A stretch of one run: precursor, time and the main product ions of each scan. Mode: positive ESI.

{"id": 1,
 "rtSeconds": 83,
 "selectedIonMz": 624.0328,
 "mz_values": [393.969, 413.976, 415.971, 455.987, 475.991, 477.989, 540.005, 541.009, 558.015, 622.029, 624.029],
 "intensity_values": [5, 3, 2, 3, 4, 6, 13, 3, 6, 100, 3]}

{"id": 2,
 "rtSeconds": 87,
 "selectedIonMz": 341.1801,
 "mz_values": [110.073, 112.087, 116.963, 120.078, 129.100, 139.052, 141.065, 142.070, 148.118, 152.072, 155.116, 156.097, 158.089, 162.087, 168.060, 177.120, 178.106, 181.042, 181.092, 182.086, 187.065, 200.076, 200.139, 211.090, 213.078, 213.119, 218.060, 223.138, 240.125, 258.142, 262.150, 265.058, 274.118, 277.008, 339.174, 341.180],
 "intensity_values": [22, 16, 15, 16, 26, 15, 15, 16, 19, 16, 23, 16, 16, 14, 16, 17, 15, 23, 28, 21, 15, 21, 43, 15, 15, 14, 16, 22, 29, 20, 15, 15, 15, 18, 16, 100]}

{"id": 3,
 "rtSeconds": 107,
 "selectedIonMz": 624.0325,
 "mz_values": [289.943, 393.970, 415.972, 455.987, 475.993, 477.988, 540.006, 558.014, 622.029, 624.031],
 "intensity_values": [2, 3, 2, 3, 4, 6, 14, 4, 100, 3]}

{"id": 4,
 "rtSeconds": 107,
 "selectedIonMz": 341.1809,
 "mz_values": [48.998, 98.061, 110.070, 111.059, 129.102, 135.071, 137.086, 140.081, 147.087, 165.086, 179.095, 181.079, 186.101, 193.185, 196.107, 216.150, 224.151, 226.111, 239.136, 240.118, 241.127, 242.138, 251.139, 253.130, 259.138, 265.129, 267.150, 270.078, 289.098, 293.122, 296.026, 296.098, 308.183, 327.067, 339.164, 341.183],
 "intensity_values": [10, 9, 16, 9, 9, 9, 16, 10, 9, 14, 14, 12, 10, 9, 11, 10, 11, 13, 17, 13, 11, 9, 14, 14, 12, 10, 9, 10, 10, 10, 9, 11, 10, 9, 14, 100]}

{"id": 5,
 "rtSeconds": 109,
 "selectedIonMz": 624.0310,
 "mz_values": [393.970, 413.977, 415.970, 455.986, 475.994, 477.990, 540.006, 558.017, 622.029, 624.034],
 "intensity_values": [6, 3, 3, 3, 4, 5, 14, 5, 100, 2]}

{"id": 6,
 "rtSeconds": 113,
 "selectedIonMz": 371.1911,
 "mz_values": [91.056, 102.057, 109.104, 119.086, 122.074, 126.068, 128.085, 135.114, 136.072, 144.108, 155.078, 167.959, 182.075, 184.968, 202.062, 211.113, 217.091, 224.151, 227.107, 227.173, 229.152, 237.057, 252.123, 256.915, 261.150, 263.139, 270.977, 293.068, 298.167, 320.150, 336.975, 347.136, 351.163, 353.182, 369.193, 371.194],
 "intensity_values": [11, 12, 11, 11, 12, 11, 13, 13, 11, 10, 14, 11, 10, 11, 11, 13, 17, 11, 11, 11, 12, 11, 10, 11, 11, 12, 13, 11, 12, 11, 11, 12, 14, 17, 20, 100]}

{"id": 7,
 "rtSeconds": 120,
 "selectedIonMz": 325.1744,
 "mz_values": [102.067, 122.056, 123.104, 129.101, 146.095, 148.085, 162.012, 165.099, 175.044, 188.014, 189.101, 190.088, 202.100, 207.084, 207.110, 210.105, 219.026, 225.033, 225.124, 226.122, 232.025, 233.012, 233.037, 234.040, 246.047, 247.045, 260.021, 261.035, 263.999, 265.009, 279.998, 280.167, 295.015, 296.029, 308.026, 325.174],
 "intensity_values": [11, 22, 11, 14, 12, 11, 12, 15, 17, 16, 24, 11, 11, 11, 100, 13, 14, 12, 21, 14, 19, 38, 32, 19, 47, 12, 25, 20, 23, 14, 36, 21, 21, 13, 29, 48]}

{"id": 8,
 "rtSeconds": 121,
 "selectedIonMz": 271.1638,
 "mz_values": [95.085, 98.098, 98.961, 99.044, 108.080, 109.076, 110.061, 119.051, 121.066, 122.056, 128.022, 136.076, 140.073, 141.109, 144.039, 152.113, 158.060, 160.071, 162.054, 164.998, 166.043, 169.044, 169.076, 171.083, 172.083, 175.092, 177.123, 180.039, 180.105, 186.992, 202.016, 213.032, 230.164, 240.171, 258.194, 271.163],
 "intensity_values": [16, 14, 17, 14, 25, 16, 17, 16, 22, 15, 14, 24, 15, 16, 17, 16, 16, 14, 15, 15, 15, 17, 38, 15, 15, 17, 15, 16, 16, 18, 16, 25, 17, 19, 18, 100]}

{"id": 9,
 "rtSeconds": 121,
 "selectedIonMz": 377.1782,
 "mz_values": [67.075, 116.069, 136.077, 140.071, 144.089, 152.019, 157.012, 158.055, 160.058, 162.057, 165.000, 172.091, 175.018, 175.125, 184.130, 185.993, 194.090, 196.133, 197.029, 199.025, 199.109, 218.095, 225.106, 230.073, 230.131, 236.012, 247.120, 252.047, 264.019, 282.024, 298.177, 302.065, 307.136, 327.181, 333.146, 377.178],
 "intensity_values": [13, 13, 37, 13, 14, 13, 13, 16, 13, 25, 17, 17, 14, 23, 13, 14, 14, 13, 18, 18, 16, 14, 15, 13, 13, 16, 14, 14, 19, 19, 13, 14, 13, 14, 19, 100]}

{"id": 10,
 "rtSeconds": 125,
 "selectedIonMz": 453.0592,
 "mz_values": [63.967, 112.121, 113.107, 116.071, 122.066, 123.058, 158.098, 162.054, 167.082, 167.113, 178.132, 192.035, 195.076, 198.126, 202.019, 223.071, 225.093, 226.081, 227.152, 229.149, 230.044, 230.079, 264.015, 264.095, 266.140, 274.022, 282.030, 294.154, 296.138, 306.120, 322.138, 361.900, 390.215, 435.083, 438.219, 451.217],
 "intensity_values": [11, 12, 11, 16, 12, 13, 10, 20, 15, 14, 11, 13, 57, 11, 21, 100, 12, 12, 12, 11, 10, 18, 58, 10, 11, 12, 12, 26, 11, 10, 12, 11, 13, 11, 14, 16]}

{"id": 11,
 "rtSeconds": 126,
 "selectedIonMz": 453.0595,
 "mz_values": [94.067, 116.071, 129.099, 143.043, 151.035, 157.100, 159.096, 160.073, 181.092, 185.105, 188.070, 193.102, 195.075, 206.083, 208.094, 212.090, 215.134, 223.070, 224.072, 229.090, 229.920, 238.035, 241.084, 246.010, 249.121, 258.049, 264.013, 267.114, 282.026, 299.053, 322.135, 323.184, 324.150, 341.261, 401.131, 451.210],
 "intensity_values": [12, 20, 21, 12, 12, 16, 12, 14, 13, 11, 12, 12, 57, 12, 15, 12, 15, 100, 16, 14, 14, 14, 12, 25, 12, 13, 18, 12, 45, 14, 13, 13, 12, 14, 13, 13]}

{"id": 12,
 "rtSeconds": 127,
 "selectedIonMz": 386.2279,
 "mz_values": [102.057, 110.072, 112.077, 125.014, 136.073, 143.034, 154.121, 156.079, 157.099, 162.057, 175.826, 182.057, 182.088, 198.049, 215.989, 220.093, 223.115, 235.067, 237.133, 240.110, 242.165, 250.013, 257.023, 258.146, 261.124, 274.157, 289.076, 296.101, 301.133, 302.128, 321.148, 325.210, 340.218, 369.154, 384.197, 386.228],
 "intensity_values": [15, 74, 11, 10, 19, 10, 11, 19, 10, 25, 12, 11, 11, 10, 11, 10, 10, 11, 10, 12, 12, 12, 11, 11, 12, 11, 14, 10, 10, 12, 12, 24, 52, 15, 16, 100]}

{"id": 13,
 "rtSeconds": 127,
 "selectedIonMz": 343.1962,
 "mz_values": [96.043, 130.092, 139.099, 146.092, 148.060, 148.110, 157.072, 164.107, 166.089, 178.082, 179.059, 182.082, 183.063, 184.068, 186.127, 195.049, 197.056, 198.109, 200.137, 203.018, 213.126, 217.083, 226.119, 232.134, 236.002, 238.155, 246.012, 259.125, 293.772, 297.133, 298.009, 300.164, 324.156, 341.179, 341.217, 343.197],
 "intensity_values": [14, 14, 16, 19, 14, 16, 14, 14, 20, 17, 15, 15, 23, 21, 14, 16, 15, 22, 35, 15, 15, 16, 15, 15, 15, 16, 14, 15, 14, 18, 15, 15, 14, 63, 23, 100]}

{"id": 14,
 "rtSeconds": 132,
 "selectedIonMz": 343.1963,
 "mz_values": [101.060, 110.056, 110.075, 110.098, 137.074, 139.094, 141.063, 141.101, 153.107, 155.122, 157.071, 164.994, 166.091, 171.137, 173.109, 175.121, 178.099, 181.045, 182.059, 187.860, 198.117, 200.117, 201.125, 205.103, 217.075, 222.107, 233.110, 233.982, 244.012, 253.156, 272.045, 283.140, 297.179, 322.138, 341.183, 343.198],
 "intensity_values": [12, 16, 12, 19, 12, 14, 12, 18, 12, 12, 17, 12, 18, 13, 12, 14, 12, 14, 21, 13, 15, 12, 22, 12, 13, 12, 12, 15, 13, 19, 15, 16, 12, 12, 14, 100]}

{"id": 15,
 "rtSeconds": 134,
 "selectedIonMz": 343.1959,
 "mz_values": [99.093, 115.085, 120.082, 122.100, 136.078, 139.124, 141.100, 146.028, 146.093, 156.105, 159.089, 162.053, 169.198, 173.101, 178.095, 182.069, 184.097, 186.120, 196.105, 198.110, 201.123, 213.958, 225.135, 226.118, 229.119, 233.177, 240.118, 241.153, 244.092, 253.068, 255.145, 264.015, 282.021, 325.184, 341.181, 343.195],
 "intensity_values": [12, 12, 25, 13, 21, 13, 27, 12, 19, 15, 12, 24, 13, 12, 15, 13, 19, 20, 13, 20, 17, 15, 18, 12, 12, 13, 12, 17, 14, 14, 14, 18, 15, 27, 17, 100]}

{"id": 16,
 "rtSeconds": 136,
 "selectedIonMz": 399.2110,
 "mz_values": [95.061, 113.968, 115.960, 120.080, 136.074, 141.000, 169.084, 175.084, 183.007, 183.070, 185.132, 188.073, 195.123, 199.976, 212.156, 215.829, 217.127, 253.169, 256.137, 264.015, 266.141, 281.936, 282.025, 295.022, 297.158, 299.159, 300.162, 320.143, 321.204, 331.207, 331.953, 346.173, 361.186, 362.111, 371.219, 399.211],
 "intensity_values": [7, 7, 9, 11, 9, 7, 7, 7, 7, 7, 7, 8, 7, 7, 7, 6, 7, 7, 7, 7, 8, 7, 7, 7, 10, 18, 8, 7, 7, 7, 7, 8, 8, 7, 7, 100]}

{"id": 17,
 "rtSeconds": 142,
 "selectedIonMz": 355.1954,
 "mz_values": [110.073, 114.068, 116.069, 128.071, 136.076, 137.080, 140.071, 141.064, 146.060, 147.082, 152.084, 156.082, 158.033, 165.092, 166.012, 181.020, 188.100, 194.116, 205.100, 208.111, 209.087, 218.150, 236.109, 236.143, 239.097, 242.094, 252.140, 255.142, 292.126, 310.208, 335.175, 337.195, 338.162, 353.177, 353.216, 355.198],
 "intensity_values": [19, 10, 17, 11, 15, 11, 11, 24, 10, 10, 18, 11, 15, 11, 11, 11, 12, 24, 11, 13, 15, 12, 10, 10, 12, 16, 14, 12, 11, 11, 12, 14, 13, 13, 14, 100]}

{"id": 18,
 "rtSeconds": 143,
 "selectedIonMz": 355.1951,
 "mz_values": [93.047, 96.048, 98.063, 116.071, 121.070, 129.104, 136.074, 146.095, 148.077, 149.136, 161.071, 163.089, 170.062, 175.121, 177.102, 178.109, 181.105, 182.089, 200.101, 201.106, 205.114, 213.020, 215.138, 223.768, 230.925, 235.048, 236.129, 240.120, 253.992, 255.146, 257.281, 257.824, 306.100, 337.183, 353.171, 355.197],
 "intensity_values": [8, 7, 8, 7, 7, 18, 15, 8, 8, 7, 8, 7, 8, 11, 7, 8, 7, 7, 16, 7, 7, 7, 9, 9, 7, 7, 16, 8, 7, 10, 7, 7, 7, 8, 13, 100]}

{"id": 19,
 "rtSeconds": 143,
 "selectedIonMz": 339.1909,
 "mz_values": [95.059, 120.077, 121.077, 124.076, 136.074, 138.095, 160.110, 162.055, 165.073, 169.135, 171.073, 172.075, 177.102, 179.091, 180.073, 190.093, 195.147, 213.125, 219.124, 221.130, 222.055, 223.106, 224.104, 229.074, 239.135, 239.169, 247.100, 261.128, 279.140, 283.134, 283.179, 295.204, 295.229, 323.179, 337.172, 339.189],
 "intensity_values": [20, 25, 19, 28, 18, 14, 15, 23, 15, 19, 13, 16, 19, 17, 41, 13, 18, 17, 20, 32, 16, 18, 15, 23, 39, 15, 17, 15, 18, 37, 16, 15, 16, 14, 28, 100]}

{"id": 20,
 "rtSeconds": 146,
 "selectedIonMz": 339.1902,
 "mz_values": [112.090, 120.078, 129.100, 133.109, 134.093, 135.029, 136.072, 138.067, 139.088, 148.111, 149.115, 157.086, 159.075, 166.053, 166.090, 170.067, 177.101, 178.030, 180.075, 195.120, 197.101, 206.090, 224.106, 229.149, 234.126, 235.104, 239.140, 240.139, 253.112, 264.146, 267.096, 295.094, 308.127, 313.103, 337.180, 339.190],
 "intensity_values": [12, 28, 29, 12, 16, 13, 25, 16, 26, 18, 12, 19, 13, 12, 17, 14, 13, 18, 17, 12, 23, 18, 17, 12, 16, 19, 22, 13, 15, 12, 15, 19, 12, 16, 21, 100]}

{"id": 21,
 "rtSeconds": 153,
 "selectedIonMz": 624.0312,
 "mz_values": [331.953, 393.971, 415.970, 455.986, 475.994, 477.990, 540.005, 541.009, 558.017, 622.029, 624.033],
 "intensity_values": [3, 5, 3, 3, 3, 6, 14, 3, 5, 100, 3]}

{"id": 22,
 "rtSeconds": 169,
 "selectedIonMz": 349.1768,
 "mz_values": [120.081, 131.058, 134.058, 136.077, 142.047, 143.083, 149.071, 156.072, 158.100, 164.070, 179.026, 182.081, 189.100, 200.078, 201.119, 203.120, 207.112, 215.092, 231.113, 232.117, 233.102, 234.108, 240.092, 248.135, 249.123, 255.143, 256.113, 278.088, 279.101, 311.103, 312.079, 319.202, 330.084, 331.096, 333.155, 349.176],
 "intensity_values": [9, 11, 10, 17, 10, 9, 10, 11, 15, 10, 14, 10, 9, 12, 11, 8, 10, 37, 71, 21, 20, 15, 9, 10, 18, 9, 10, 15, 23, 13, 21, 9, 9, 10, 33, 100]}

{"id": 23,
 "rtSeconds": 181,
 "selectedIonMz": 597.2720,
 "mz_values": [110.072, 129.105, 164.107, 175.068, 183.068, 201.120, 226.808, 227.115, 229.116, 245.076, 270.160, 293.136, 298.115, 301.120, 313.189, 320.175, 335.219, 344.183, 345.201, 348.114, 353.191, 359.118, 365.661, 370.163, 377.218, 399.203, 419.182, 424.205, 449.833, 477.697, 479.211, 481.196, 502.246, 558.209, 595.201, 597.270],
 "intensity_values": [17, 13, 11, 19, 13, 17, 13, 17, 12, 15, 12, 12, 13, 17, 12, 13, 13, 16, 13, 12, 15, 12, 12, 12, 13, 14, 13, 12, 14, 13, 13, 15, 12, 12, 15, 100]}

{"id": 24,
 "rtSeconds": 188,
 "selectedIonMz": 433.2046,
 "mz_values": [110.071, 115.088, 116.071, 128.069, 129.103, 136.076, 141.101, 148.061, 155.118, 157.134, 159.092, 172.112, 175.077, 175.120, 187.108, 189.092, 201.123, 203.078, 210.056, 214.087, 217.139, 227.102, 229.157, 230.125, 246.066, 247.128, 250.166, 257.058, 263.136, 286.107, 303.101, 306.159, 309.134, 357.166, 431.277, 433.204],
 "intensity_values": [8, 6, 6, 5, 12, 7, 7, 5, 5, 8, 10, 6, 7, 6, 6, 5, 5, 9, 5, 6, 6, 6, 6, 5, 6, 6, 6, 6, 5, 5, 5, 5, 5, 5, 5, 100]}

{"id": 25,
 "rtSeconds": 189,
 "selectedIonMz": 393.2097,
 "mz_values": [96.083, 110.071, 120.081, 122.094, 129.102, 130.086, 136.076, 147.096, 149.032, 149.072, 153.065, 154.053, 156.077, 159.092, 161.128, 162.134, 164.080, 169.093, 170.117, 171.074, 177.098, 182.112, 199.106, 203.067, 215.094, 219.056, 231.113, 232.078, 244.135, 248.107, 251.152, 291.134, 297.151, 329.178, 347.985, 393.208],
 "intensity_values": [8, 7, 13, 7, 19, 13, 12, 8, 9, 7, 8, 8, 7, 11, 7, 6, 8, 6, 6, 8, 7, 7, 8, 7, 7, 9, 7, 7, 7, 10, 7, 7, 10, 7, 7, 100]}

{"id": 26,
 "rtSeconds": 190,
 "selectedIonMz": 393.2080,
 "mz_values": [95.061, 110.069, 116.070, 120.081, 121.038, 130.083, 136.076, 153.098, 159.070, 159.094, 161.132, 164.072, 166.030, 170.062, 180.104, 182.077, 183.083, 197.126, 203.118, 236.126, 239.131, 240.136, 257.163, 261.096, 275.133, 285.186, 295.161, 311.167, 312.146, 316.164, 354.206, 369.179, 373.153, 391.135, 391.188, 393.208],
 "intensity_values": [7, 7, 7, 21, 6, 6, 12, 6, 7, 8, 16, 10, 7, 6, 6, 9, 6, 12, 6, 6, 6, 7, 8, 11, 6, 7, 8, 7, 7, 6, 6, 6, 9, 8, 7, 100]}

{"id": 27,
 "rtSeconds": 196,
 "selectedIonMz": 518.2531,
 "mz_values": [104.054, 116.073, 120.082, 136.074, 143.120, 163.037, 169.132, 185.165, 187.107, 188.071, 188.109, 195.077, 209.090, 211.110, 212.101, 213.117, 214.115, 223.117, 226.121, 240.138, 243.140, 244.126, 245.116, 248.097, 259.103, 260.124, 263.134, 265.122, 268.135, 274.114, 292.105, 300.152, 314.106, 343.236, 369.165, 370.170],
 "intensity_values": [11, 9, 10, 16, 14, 11, 10, 10, 100, 8, 8, 8, 22, 9, 8, 11, 10, 8, 10, 8, 8, 9, 8, 8, 8, 8, 8, 8, 10, 9, 10, 8, 9, 8, 11, 8]}

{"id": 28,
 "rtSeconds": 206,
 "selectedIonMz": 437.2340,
 "mz_values": [110.070, 116.071, 129.103, 134.097, 136.074, 138.090, 151.038, 160.076, 164.076, 179.074, 185.100, 186.092, 191.078, 201.104, 207.115, 213.125, 215.137, 225.135, 226.119, 230.120, 232.107, 234.157, 243.087, 267.168, 277.121, 279.126, 293.158, 300.130, 301.116, 307.163, 308.163, 322.143, 326.169, 350.113, 417.214, 437.234],
 "intensity_values": [11, 6, 11, 6, 8, 6, 5, 5, 6, 6, 6, 6, 5, 6, 7, 8, 7, 5, 5, 6, 6, 6, 6, 7, 5, 5, 7, 6, 6, 5, 6, 5, 5, 5, 5, 100]}

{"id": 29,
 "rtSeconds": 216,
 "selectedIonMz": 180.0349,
 "mz_values": [91.059, 98.897, 106.027, 106.065, 107.073, 108.080, 110.006, 118.945, 122.062, 135.069, 136.073, 136.100, 137.017, 138.019, 139.014, 152.071, 164.069, 165.011, 166.014, 167.006, 180.035],
 "intensity_values": [2, 2, 3, 19, 28, 5, 4, 2, 4, 4, 3, 2, 53, 3, 3, 8, 2, 100, 15, 6, 20]}

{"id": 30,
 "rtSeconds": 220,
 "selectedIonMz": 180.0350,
 "mz_values": [93.044, 106.065, 107.072, 109.090, 114.013, 135.067, 136.098, 137.017, 138.016, 151.029, 152.070, 165.011, 166.016, 167.008, 180.033],
 "intensity_values": [3, 6, 6, 2, 2, 3, 4, 72, 7, 2, 3, 100, 9, 6, 18]}

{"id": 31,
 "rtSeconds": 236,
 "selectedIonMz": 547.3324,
 "mz_values": [104.053, 116.072, 120.083, 129.101, 133.085, 134.090, 140.071, 154.092, 171.113, 177.112, 180.102, 185.124, 201.124, 206.115, 216.094, 218.081, 224.107, 226.124, 227.105, 229.153, 236.131, 241.080, 241.121, 244.131, 255.145, 266.140, 283.139, 290.090, 297.114, 345.136, 346.115, 347.127, 349.136, 349.212, 354.179, 545.309],
 "intensity_values": [23, 22, 33, 31, 100, 40, 19, 24, 32, 37, 50, 27, 19, 65, 19, 21, 22, 19, 25, 20, 24, 21, 19, 22, 28, 25, 19, 19, 22, 22, 21, 19, 21, 20, 20, 22]}

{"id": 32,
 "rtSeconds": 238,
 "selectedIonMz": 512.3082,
 "mz_values": [116.068, 118.087, 120.082, 129.101, 130.105, 136.076, 164.071, 168.108, 180.099, 181.098, 184.072, 185.165, 188.067, 192.102, 197.129, 199.109, 201.122, 208.096, 213.119, 213.159, 215.139, 227.101, 228.106, 229.151, 231.166, 242.189, 259.089, 273.120, 312.177, 333.185, 340.186, 383.203, 397.229, 445.192, 453.198, 453.250],
 "intensity_values": [16, 10, 15, 53, 13, 16, 14, 11, 21, 9, 9, 25, 9, 10, 10, 17, 10, 10, 11, 18, 14, 100, 21, 16, 29, 10, 10, 11, 9, 9, 14, 11, 14, 9, 12, 9]}

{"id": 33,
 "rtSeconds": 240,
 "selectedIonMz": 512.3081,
 "mz_values": [120.079, 129.101, 130.085, 136.075, 138.090, 164.071, 166.087, 169.098, 169.135, 180.045, 180.103, 185.166, 186.168, 187.141, 199.106, 199.149, 205.108, 212.136, 215.140, 220.117, 227.104, 229.132, 229.158, 231.168, 243.137, 272.099, 286.141, 293.120, 298.135, 340.184, 347.171, 387.214, 388.216, 389.155, 389.203, 496.282],
 "intensity_values": [25, 58, 21, 33, 22, 31, 19, 23, 32, 19, 59, 40, 22, 21, 52, 26, 19, 19, 29, 19, 83, 26, 29, 23, 20, 20, 20, 20, 19, 21, 21, 100, 35, 22, 21, 19]}

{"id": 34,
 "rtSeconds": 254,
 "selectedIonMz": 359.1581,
 "mz_values": [110.073, 115.043, 120.078, 125.081, 129.103, 152.071, 159.064, 163.087, 166.087, 172.074, 179.024, 180.102, 187.146, 195.111, 196.083, 204.062, 206.042, 212.123, 214.136, 222.114, 227.062, 240.091, 242.131, 252.123, 255.113, 261.119, 261.161, 269.060, 295.101, 295.127, 312.105, 312.126, 327.121, 341.201, 357.179, 359.158],
 "intensity_values": [32, 20, 23, 19, 24, 21, 20, 20, 56, 21, 44, 53, 42, 31, 27, 100, 31, 32, 19, 24, 22, 23, 29, 24, 23, 31, 23, 20, 19, 20, 23, 21, 21, 24, 28, 68]}

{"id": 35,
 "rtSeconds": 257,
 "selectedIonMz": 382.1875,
 "mz_values": [120.081, 123.068, 124.075, 126.088, 128.054, 129.100, 130.065, 136.076, 144.087, 146.073, 156.077, 164.070, 166.087, 180.100, 181.109, 186.076, 190.088, 192.102, 195.116, 208.102, 213.078, 220.102, 223.157, 226.122, 232.099, 233.062, 277.090, 277.153, 289.099, 296.139, 297.144, 303.142, 303.170, 380.179, 380.247, 382.187],
 "intensity_values": [57, 23, 32, 24, 23, 25, 20, 24, 22, 23, 25, 21, 32, 62, 26, 21, 21, 22, 24, 24, 21, 21, 22, 25, 28, 26, 27, 26, 24, 20, 20, 21, 26, 34, 32, 100]}

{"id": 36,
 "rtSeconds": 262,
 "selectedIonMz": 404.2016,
 "mz_values": [100.047, 110.072, 120.081, 124.074, 130.085, 137.055, 146.069, 151.040, 166.087, 175.023, 180.103, 192.098, 198.050, 198.079, 207.056, 234.071, 240.103, 245.129, 257.123, 260.104, 261.130, 262.126, 278.103, 303.140, 331.166, 333.175, 347.170, 349.185, 358.147, 379.180, 380.183, 391.194, 401.694, 402.197, 404.202],
 "intensity_values": [8, 6, 14, 15, 8, 8, 7, 7, 12, 8, 26, 9, 6, 7, 7, 7, 7, 7, 8, 7, 8, 6, 7, 10, 9, 7, 14, 13, 7, 7, 9, 7, 20, 17, 100]}

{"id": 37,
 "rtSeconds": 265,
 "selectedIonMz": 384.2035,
 "mz_values": [105.070, 106.066, 112.072, 120.079, 125.059, 130.087, 133.083, 136.075, 154.060, 164.070, 166.085, 179.035, 180.102, 186.131, 192.046, 201.101, 210.087, 215.135, 224.143, 227.083, 239.115, 252.078, 260.126, 261.129, 263.083, 274.124, 304.166, 309.075, 311.128, 313.110, 326.078, 337.118, 343.165, 352.083, 366.146, 384.198],
 "intensity_values": [34, 29, 28, 42, 39, 43, 55, 37, 34, 30, 28, 50, 83, 31, 34, 30, 27, 34, 34, 28, 36, 31, 47, 32, 37, 28, 28, 57, 29, 39, 46, 29, 28, 31, 62, 100]}

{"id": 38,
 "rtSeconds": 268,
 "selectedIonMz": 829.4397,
 "mz_values": [127.126, 129.102, 133.087, 146.103, 153.062, 159.107, 163.042, 180.098, 182.083, 183.096, 211.108, 213.122, 226.084, 265.126, 275.142, 280.228, 303.139, 304.169, 305.154, 328.232, 342.211, 351.194, 354.104, 411.102, 414.200, 426.658, 440.216, 442.231, 472.173, 501.280, 522.139, 525.263, 612.185, 738.057, 814.370, 829.439],
 "intensity_values": [1, 1, 2, 1, 1, 1, 1, 1, 1, 1, 1, 1, 1, 1, 1, 1, 1, 1, 1, 1, 1, 1, 1, 1, 1, 1, 1, 1, 1, 1, 1, 1, 1, 1, 1, 100]}

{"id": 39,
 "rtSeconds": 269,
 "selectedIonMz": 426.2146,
 "mz_values": [120.081, 124.076, 138.091, 179.095, 180.102, 181.104, 302.163, 303.169, 304.172, 426.213],
 "intensity_values": [2, 12, 3, 2, 100, 17, 2, 15, 4, 14]}

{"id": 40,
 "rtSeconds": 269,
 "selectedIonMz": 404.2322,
 "mz_values": [111.043, 122.064, 124.075, 129.056, 133.086, 138.090, 144.076, 155.073, 159.097, 161.065, 166.087, 173.082, 174.074, 177.111, 180.102, 206.079, 206.116, 207.054, 207.119, 218.097, 229.161, 233.069, 233.126, 240.109, 251.078, 257.140, 262.122, 263.141, 271.135, 277.097, 279.134, 283.095, 303.115, 321.123, 359.180, 381.192],
 "intensity_values": [33, 39, 30, 27, 100, 28, 25, 40, 31, 28, 66, 34, 47, 55, 82, 38, 65, 31, 33, 47, 27, 58, 39, 28, 27, 28, 29, 34, 35, 64, 43, 28, 32, 51, 34, 56]}

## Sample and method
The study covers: Homo sapiens, Rattus norvegicus
Instrument: maXis
Preparation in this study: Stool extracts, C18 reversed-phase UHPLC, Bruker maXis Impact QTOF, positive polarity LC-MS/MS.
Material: stool
Method: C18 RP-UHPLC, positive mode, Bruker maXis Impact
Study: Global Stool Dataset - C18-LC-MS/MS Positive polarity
